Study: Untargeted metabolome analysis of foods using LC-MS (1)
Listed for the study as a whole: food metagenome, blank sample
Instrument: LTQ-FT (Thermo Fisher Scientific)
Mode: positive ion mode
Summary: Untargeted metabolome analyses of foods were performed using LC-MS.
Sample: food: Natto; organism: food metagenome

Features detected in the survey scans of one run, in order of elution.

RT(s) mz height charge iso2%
801 543.325 1.6e6 1 6
801 288.203 1.5e6 - -
801 463.750 1.1e6 2 -
801 219.134 9.1e5 - -
803 260.160 1.8e6 1 -
804 656.324 3.7e6 1 7
804 625.330 1.9e6 1 -
804 543.350 1.9e6 1 -
804 784.383 1.2e6 1 -
805 630.382 1.3e6 1 -
805 795.472 1.2e6 1 -
807 442.266 1.1e6 1 -
808 577.806 2.3e6 2 -
808 570.324 1.1e6 1 -
809 362.192 1.0e6 - -
809 387.224 1.0e6 1 -
852 559.344 9.0e5 1 5
859 636.270 1.4e6 - -
864 364.207 8.4e5 - -
869 456.281 2.3e6 1 1
869 575.303 1.2e6 1 -
1127 260.160 9.0e5 1 -
1129 288.203 2.1e6 1 -
1129 496.287 8.7e5 1 -
1131 616.341 8.8e5 1 9
1136 268.104 4.8e6 1 -
1143 272.166 1.2e6 - -
1143 261.144 1.0e6 1 -
1144 543.324 4.6e6 1 2
1144 477.219 8.1e5 1 -
1146 558.314 9.1e5 1 -
1152 425.212 9.5e5 1 -
1175 567.189 4.8e6 1 2
1176 284.099 1.5e6 1 -
1180 552.179 3.1e6 1 3
1184 537.168 9.7e5 1 -
1228 418.229 3.8e6 1 1
1254 463.750 1.8e6 2 -
1257 625.329 4.8e6 1 3
1257 313.168 2.0e6 2 -
1274 657.319 1.5e6 1 3
1339 290.171 1.8e6 1 -
1348 543.349 2.6e6 1 3
1348 272.178 1.3e6 2 -
1348 521.235 8.9e5 1 3
1356 322.187 1.1e6 1 -
1377 656.323 2.8e6 1 -
1423 288.191 1.5e6 1 -
1449 458.245 1.4e6 2 -
1449 305.832 1.2e6 3 -
1465 543.277 1.1e6 1 4
1468 818.351 1.0e6 1 7
1469 572.330 8.3e5 1 -
1480 362.192 2.8e6 1 -
1480 441.186 8.0e5 - -
1482 442.265 2.6e6 1 2
1494 589.293 4.1e6 1 2
1506 387.223 4.2e6 1 1
1513 359.229 1.1e6 1 -
1531 570.324 2.1e6 1 3
1533 381.176 2.4e6 1 -
1533 304.132 9.8e5 1 5
1535 260.160 9.0e5 1 -
1548 166.086 8.1e5 1 -
1552 166.085 9.2e5 1 -
1583 441.186 1.6e6 1 -
1593 458.260 1.2e6 1 -
1597 572.303 1.6e6 1 -
1620 387.271 1.2e6 1 -
1630 300.192 1.1e6 - -
1636 630.381 2.9e6 1 4
1636 315.694 1.2e6 2 -
1649 250.137 1.3e6 1 -
1653 499.266 1.4e6 1 3
1653 250.137 1.3e6 2 -
1661 260.160 2.0e6 - -
1678 332.218 1.3e6 - -
1687 233.149 9.4e5 - -
1691 233.149 1.2e6 - -
1693 203.139 1.0e6 1 -
1694 332.217 5.4e6 1 -
1715 444.245 1.2e6 1 -
1721 456.281 1.2e7 1 2
1721 575.302 1.1e7 1 2
1728 387.224 1.7e6 1 -
1738 662.335 1.2e6 1 5
1742 836.379 8.8e5 1 11
1748 231.170 9.5e5 - -
1755 231.170 1.8e6 1 -
1756 505.277 1.3e6 1 -
1757 398.239 4.4e6 2 -
1757 795.472 2.2e6 1 8
1760 231.170 2.2e6 1 -
1768 261.144 2.7e6 1 2
1768 380.194 1.7e6 2 -
1768 759.382 1.6e6 1 5
1773 590.257 1.0e6 1 -
1775 429.234 3.3e6 - -
1779 488.271 1.4e6 1 -
1784 759.382 1.2e6 1 6
